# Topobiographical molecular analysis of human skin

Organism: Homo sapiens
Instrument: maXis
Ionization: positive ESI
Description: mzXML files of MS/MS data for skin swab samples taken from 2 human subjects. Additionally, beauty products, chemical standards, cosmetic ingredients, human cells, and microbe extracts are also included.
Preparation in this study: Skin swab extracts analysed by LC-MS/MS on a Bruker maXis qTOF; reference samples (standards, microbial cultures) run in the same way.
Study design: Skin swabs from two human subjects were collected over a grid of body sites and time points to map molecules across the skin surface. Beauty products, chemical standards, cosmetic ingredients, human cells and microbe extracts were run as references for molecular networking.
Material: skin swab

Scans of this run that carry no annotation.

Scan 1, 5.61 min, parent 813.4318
Ion m/z	Abundance
117.071	376
129.070	999
131.084	458
171.118	368
185.134	420
195.111	436
209.131	406
251.177	451
453.219	390
732.340	428

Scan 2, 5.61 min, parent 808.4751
Ion m/z	Abundance
91.054	223
117.069	282
119.088	380
180.089	304
251.178	727
371.223	266
491.263	510
731.352	999
732.350	559
733.351	299

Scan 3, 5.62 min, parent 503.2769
Ion m/z	Abundance
105.033	442
105.071	190
114.969	99
117.090	194
119.977	103
163.074	999
164.078	170
179.007	103
221.111	138
501.280	276

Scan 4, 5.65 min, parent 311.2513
Ion m/z	Abundance
121.063	138
125.099	76
211.135	146
265.114	78
275.203	123
281.108	76
293.162	97
293.210	999
294.215	263
295.220	112

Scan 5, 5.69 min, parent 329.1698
Ion m/z	Abundance
95.081	72
105.034	347
115.076	72
119.049	108
149.060	999
155.109	87
163.077	380
277.221	75
295.229	130
296.224	79

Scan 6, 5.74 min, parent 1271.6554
Ion m/z	Abundance
851.391	390
1031.437	395
1032.451	384
1091.474	626
1151.481	928
1152.482	807
1211.508	999
1212.508	428
1213.528	467
1268.587	609

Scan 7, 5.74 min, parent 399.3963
Ion m/z	Abundance
107.051	37
202.894	40
209.152	34
228.144	34
253.191	43
273.052	40
283.018	39
296.294	999
297.297	167
298.307	36

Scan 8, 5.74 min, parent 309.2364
Ion m/z	Abundance
97.032	47
105.069	45
109.106	42
123.044	119
125.096	38
193.122	999
194.126	231
273.190	46
291.197	110
293.215	103

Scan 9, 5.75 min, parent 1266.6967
Ion m/z	Abundance
265.154	494
469.271	685
649.340	629
911.394	808
1031.459	831
1091.474	921
1151.477	842
1152.487	516
1211.508	999
1212.512	494

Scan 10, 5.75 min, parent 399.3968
Ion m/z	Abundance
95.083	47
127.128	49
131.086	53
155.052	45
226.211	45
253.197	53
257.196	44
274.170	55
296.294	999
297.297	371

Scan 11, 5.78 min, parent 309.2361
Ion m/z	Abundance
125.095	163
153.089	185
165.089	283
171.101	108
172.105	98
177.128	90
245.192	108
263.200	283
291.195	999
292.199	215

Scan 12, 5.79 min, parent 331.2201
Ion m/z	Abundance
105.033	433
121.097	66
149.059	999
150.062	160
164.139	69
173.051	69
232.198	71
289.153	121
295.227	76
319.148	71

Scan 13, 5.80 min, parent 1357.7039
Ion m/z	Abundance
1057.456	403
1117.484	282
1177.501	422
1178.513	282
1237.520	999
1238.520	403
1297.546	858
1298.560	785
1299.541	329
1299.551	456

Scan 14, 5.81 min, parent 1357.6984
Ion m/z	Abundance
615.326	245
1117.466	241
1177.514	440
1178.529	359
1237.525	999
1239.534	322
1297.546	468
1298.552	672
1299.563	241
1354.619	268

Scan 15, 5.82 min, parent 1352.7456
Ion m/z	Abundance
117.072	398
213.131	407
307.164	407
555.313	514
556.311	437
616.328	504
1117.467	562
1237.526	747
1238.528	437
1297.547	999

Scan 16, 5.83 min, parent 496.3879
Ion m/z	Abundance
104.106	799
124.998	699
166.067	385
177.126	428
184.074	699
261.111	999
351.664	399
463.311	399
464.230	414
493.322	471

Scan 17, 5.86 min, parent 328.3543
Ion m/z	Abundance
143.083	65
149.062	152
226.220	65
261.040	65
280.299	135
294.225	65
294.287	67
295.214	81
310.310	999
311.314	225

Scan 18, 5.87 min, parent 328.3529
Ion m/z	Abundance
109.104	63
111.080	61
149.060	103
153.019	66
164.076	69
280.305	97
310.310	999
311.315	163
313.311	69
319.173	69

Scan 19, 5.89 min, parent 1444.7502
Ion m/z	Abundance
903.431	211
1084.491	199
1144.498	224
1203.525	378
1323.574	666
1324.555	487
1383.566	999
1384.605	384
1387.614	199
1441.542	218

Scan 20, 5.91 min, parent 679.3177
Ion m/z	Abundance
107.086	38
163.077	33
337.105	999
337.201	25
338.106	163
339.109	38
365.134	515
366.135	84
444.108	25
677.327	39

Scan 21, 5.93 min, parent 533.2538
Ion m/z	Abundance
105.033	152
106.035	33
163.075	82
362.127	999
363.130	127
364.120	34
399.109	33
503.138	191
504.142	80
531.365	53

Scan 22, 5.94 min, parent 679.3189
Ion m/z	Abundance
333.205	49
337.105	999
338.107	390
339.111	72
365.135	654
366.137	146
367.145	88
411.214	46
580.350	40
677.387	47

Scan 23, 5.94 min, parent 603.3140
Ion m/z	Abundance
201.012	75
261.109	999
262.111	159
365.135	967
366.140	214
367.136	110
521.234	78
567.437	78
601.369	75
601.419	81

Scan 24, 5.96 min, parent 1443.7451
Ion m/z	Abundance
1203.504	369
1263.538	326
1264.526	355
1323.572	999
1383.575	658
1384.581	810
1385.582	347
1438.650	434
1439.659	463
1440.645	355

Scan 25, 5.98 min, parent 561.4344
Ion m/z	Abundance
121.064	489
133.087	434
147.079	413
233.189	880
277.216	511
355.147	434
552.863	999
553.358	608
555.345	521
559.339	445

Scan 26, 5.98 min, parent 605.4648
Ion m/z	Abundance
204.150	110
233.188	180
261.106	519
262.113	110
337.106	529
365.135	999
366.136	293
495.264	120
596.886	303
603.407	133

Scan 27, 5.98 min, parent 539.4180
Ion m/z	Abundance
121.064	182
133.084	213
233.189	346
507.369	182
521.340	204
530.850	595
531.353	999
531.857	204
533.336	320
534.326	213

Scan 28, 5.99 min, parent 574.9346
Ion m/z	Abundance
233.079	30
261.108	68
337.104	113
338.108	38
365.134	37
381.091	36
451.133	21
573.172	999

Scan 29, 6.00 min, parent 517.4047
Ion m/z	Abundance
133.083	193
277.217	204
278.214	272
452.779	312
455.247	216
508.840	999
509.335	341
509.844	363
511.319	278
511.814	329

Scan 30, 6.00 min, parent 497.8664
Ion m/z	Abundance
133.086	264
233.188	303
261.111	275
486.825	632
487.329	517
489.299	464
489.800	296
495.339	492
495.840	999
496.341	293

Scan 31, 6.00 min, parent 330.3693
Ion m/z	Abundance
105.035	377
130.014	90
149.059	999
150.061	93
234.104	80
268.297	99
312.266	84
312.325	980
313.330	306
314.329	114

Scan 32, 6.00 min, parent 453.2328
Ion m/z	Abundance
117.089	348
133.086	999
221.140	513
233.190	478
254.155	400
265.159	374
277.216	460
389.207	374
389.721	382
447.260	452

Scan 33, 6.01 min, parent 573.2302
Ion m/z	Abundance
105.034	214
149.060	151
196.089	166
233.080	158
261.109	781
337.106	999
342.106	151
343.101	129
365.137	295
552.826	103

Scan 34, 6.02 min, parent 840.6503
Ion m/z	Abundance
121.066	338
133.083	388
147.087	503
165.088	324
221.133	280
233.188	999
277.216	453
278.222	359
823.535	560
824.533	223

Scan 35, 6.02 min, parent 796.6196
Ion m/z	Abundance
147.080	233
177.126	166
207.115	186
233.190	383
277.215	166
442.278	166
558.793	150
634.781	150
779.515	999
780.518	398

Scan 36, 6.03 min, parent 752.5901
Ion m/z	Abundance
119.051	350
221.137	454
233.185	571
243.119	376
277.219	766
334.183	441
520.944	389
634.294	363
735.489	999
736.491	636

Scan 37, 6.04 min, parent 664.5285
Ion m/z	Abundance
105.070	361
133.087	525
149.094	402
177.114	474
321.242	556
362.127	649
365.136	865
366.139	525
647.436	999
648.437	999

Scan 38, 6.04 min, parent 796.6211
Ion m/z	Abundance
160.089	700
233.190	824
243.115	999
365.133	974
365.162	650
433.719	749
667.407	650
762.235	899
762.520	650
780.516	774

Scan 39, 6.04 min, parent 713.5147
Ion m/z	Abundance
103.053	61
365.135	603
366.138	918
367.142	999
368.144	339
369.154	80
383.853	63
525.351	63
709.490	84
710.499	130

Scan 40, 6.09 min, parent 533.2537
Ion m/z	Abundance
105.033	115
160.991	24
163.075	105
362.128	999
363.131	147
364.123	42
381.100	54
399.111	65
503.139	125
504.139	47

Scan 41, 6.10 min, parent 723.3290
Ion m/z	Abundance
365.132	34
366.145	34
380.156	29
381.109	999
382.112	216
383.109	134
384.118	32
514.064	39
514.258	33
721.472	30

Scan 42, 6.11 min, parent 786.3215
Ion m/z	Abundance
105.034	197
125.063	82
163.074	263
197.011	137
343.158	85
443.079	85
444.095	999
445.096	235
462.107	553
463.112	162

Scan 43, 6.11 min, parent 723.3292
Ion m/z	Abundance
365.144	20
381.109	999
382.112	250
383.111	111

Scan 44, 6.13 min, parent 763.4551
Ion m/z	Abundance
146.980	195
179.007	159
365.136	149
421.234	999
422.238	524
427.098	188
435.083	166
437.083	227
439.083	170
441.133	181

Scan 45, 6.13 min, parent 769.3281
Ion m/z	Abundance
105.032	126
163.077	116
182.990	96
197.015	108
305.074	88
362.121	106
427.106	999
428.108	355
429.110	137
445.117	163

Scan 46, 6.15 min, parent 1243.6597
Ion m/z	Abundance
185.133	698
441.281	714
561.315	919
943.440	999
1003.451	983
1063.474	872
1064.476	809
1123.505	698
1124.495	952
1239.572	793

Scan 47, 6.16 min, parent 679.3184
Ion m/z	Abundance
337.105	425
338.106	75
365.136	999
366.138	223
367.144	58

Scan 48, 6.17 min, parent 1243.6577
Ion m/z	Abundance
501.300	685
621.331	561
883.423	696
1003.452	763
1004.440	584
1063.471	898
1123.476	999
1124.489	898
1183.509	572
1239.583	640

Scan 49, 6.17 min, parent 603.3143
Ion m/z	Abundance
109.062	72
137.028	69
198.012	74
261.111	326
329.139	74
337.100	83
365.135	999
365.211	72
366.139	490
601.352	97

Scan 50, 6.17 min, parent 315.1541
Ion m/z	Abundance
105.034	399
106.039	49
149.059	999
150.061	118
151.068	59
158.989	51
202.034	51
226.112	49
245.223	77
263.237	69

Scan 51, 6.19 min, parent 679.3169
Ion m/z	Abundance
161.092	34
243.101	42
337.103	340
337.215	51
338.106	87
365.135	999
366.138	253
367.139	88
415.208	39
677.413	39

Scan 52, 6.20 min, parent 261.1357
Ion m/z	Abundance
143.086	488
147.122	441
149.094	511
175.154	558
177.870	465
191.107	534
217.079	465
219.211	465
239.145	511
245.225	999

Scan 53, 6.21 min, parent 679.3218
Ion m/z	Abundance
157.099	52
335.121	60
337.105	718
337.206	52
338.105	110
339.112	72
365.134	999
366.140	308
399.173	52
407.233	43

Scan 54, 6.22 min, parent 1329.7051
Ion m/z	Abundance
91.053	500
239.139	470
969.464	659
1030.496	490
1149.508	730
1150.485	509
1209.535	999
1210.531	530
1269.558	709
1270.543	520

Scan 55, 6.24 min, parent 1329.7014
Ion m/z	Abundance
195.120	306
647.361	338
969.436	347
1149.509	693
1209.516	999
1210.539	371
1269.552	629
1270.554	766
1271.569	588
1325.620	347

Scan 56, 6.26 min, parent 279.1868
Ion m/z	Abundance
109.104	73
111.123	76
121.030	204
149.022	999
150.025	213
167.031	116
197.202	76
222.978	85
245.228	119
263.239	110

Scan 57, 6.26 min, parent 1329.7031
Ion m/z	Abundance
241.160	433
909.407	464
969.450	423
1089.484	443
1150.506	556
1209.535	391
1210.537	680
1211.521	546
1269.542	711
1270.559	999

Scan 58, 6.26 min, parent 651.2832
Ion m/z	Abundance
234.141	54
307.105	46
309.178	50
337.104	999
338.108	219
339.108	73
361.259	46
365.139	102
649.354	57
649.441	59

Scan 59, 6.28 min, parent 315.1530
Ion m/z	Abundance
105.034	243
106.036	91
149.059	999
150.062	105
163.109	73
234.978	79
253.207	85
260.050	73
272.264	91
273.062	82

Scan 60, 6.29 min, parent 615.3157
Ion m/z	Abundance
105.031	35
227.203	158
318.179	41
336.980	37
337.105	999
338.107	172
339.106	54
457.290	37
595.779	40
612.481	40
